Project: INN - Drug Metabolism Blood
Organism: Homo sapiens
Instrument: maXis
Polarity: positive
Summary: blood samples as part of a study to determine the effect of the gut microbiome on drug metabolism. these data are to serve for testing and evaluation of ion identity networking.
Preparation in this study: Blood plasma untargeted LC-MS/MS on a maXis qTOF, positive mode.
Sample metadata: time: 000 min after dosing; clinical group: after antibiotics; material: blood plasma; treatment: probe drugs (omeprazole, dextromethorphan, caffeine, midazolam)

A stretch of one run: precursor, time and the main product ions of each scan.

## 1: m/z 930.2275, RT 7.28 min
216.9164/22; 240.8560/16; 284.9169/17; 357.0669/22; 429.0878/34; 431.0965/17; 578.8714/16; 693.9880/18; 722.5239/16; 793.3290/16; 808.6044/17; 905.5016/19; 913.5167/17; 930.2360/100

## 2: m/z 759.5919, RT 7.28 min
184.0739/100; 185.0785/8; 349.0195/2; 419.8141/2; 428.9005/2; 496.3448/3; 576.9237/3; 719.0159/3; 757.5063/2; 758.0551/2; 759.5811/16

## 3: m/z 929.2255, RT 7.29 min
206.8946/13; 207.0324/11; 218.9205/13; 342.8644/13; 359.0264/11; 371.0974/17; 372.1084/12; 429.0819/19; 432.0722/22; 522.7595/13; 582.7712/12; 647.5576/16; 807.6072/12; 929.2235/100

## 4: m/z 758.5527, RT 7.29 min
101.0757/2; 184.0739/100; 185.0762/9; 185.1092/3; 268.1990/2; 281.8507/3; 300.0571/2; 327.1423/2; 388.0408/2; 403.9441/2; 437.8964/2; 444.9718/3; 527.1064/2; 560.5225/2

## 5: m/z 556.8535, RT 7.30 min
80.9476/100; 196.8630/81; 215.0723/90; 216.9256/48; 243.9462/56; 281.9128/63; 284.8617/69; 296.8252/52; 299.1257/52; 368.8057/53; 453.9177/65; 488.1414/50; 489.7741/52; 512.0024/58

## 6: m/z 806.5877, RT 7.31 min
146.9836/62; 184.0736/100; 216.9225/41; 360.9898/43; 363.8697/46; 386.2922/48; 409.2415/36; 601.5269/78; 621.4891/73; 623.5048/60; 666.5583/36; 672.8722/42; 748.4998/62; 804.5468/57

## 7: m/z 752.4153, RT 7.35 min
146.9826/12; 184.0733/76; 216.9231/13; 333.0642/11; 434.1588/8; 616.8323/8; 686.4489/8; 693.3447/14; 695.3370/15; 709.3871/100; 710.3910/36; 711.3774/50; 712.3848/23; 750.4189/9

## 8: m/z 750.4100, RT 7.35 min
80.9483/8; 264.8531/9; 300.8073/6; 361.2759/9; 387.2087/9; 412.8539/5; 547.9836/5; 696.3538/6; 709.3778/100; 710.3827/76; 711.2039/6; 711.3815/32; 712.4029/19; 748.5197/5

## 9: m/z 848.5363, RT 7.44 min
146.9836/16; 158.9663/10; 200.9503/9; 216.9230/15; 226.9546/57; 465.2466/11; 576.5089/10; 598.4970/15; 721.4658/27; 722.4851/12; 780.5463/100; 781.5558/51; 782.5604/17; 848.5380/62

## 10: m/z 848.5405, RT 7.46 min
86.1006/23; 146.9847/50; 226.9536/28; 242.9297/19; 368.8986/19; 465.2359/19; 597.4895/49; 598.4804/28; 721.4790/75; 722.4638/22; 722.5004/32; 780.5444/100; 781.5513/54; 848.5324/54

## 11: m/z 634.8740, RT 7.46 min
120.0028/10; 158.9661/33; 206.0126/9; 226.9526/100; 227.0125/9; 283.2553/10; 318.1007/10; 326.0199/12; 352.8867/9; 362.9288/65; 430.9119/35; 430.9583/11; 439.8134/9; 615.1224/15
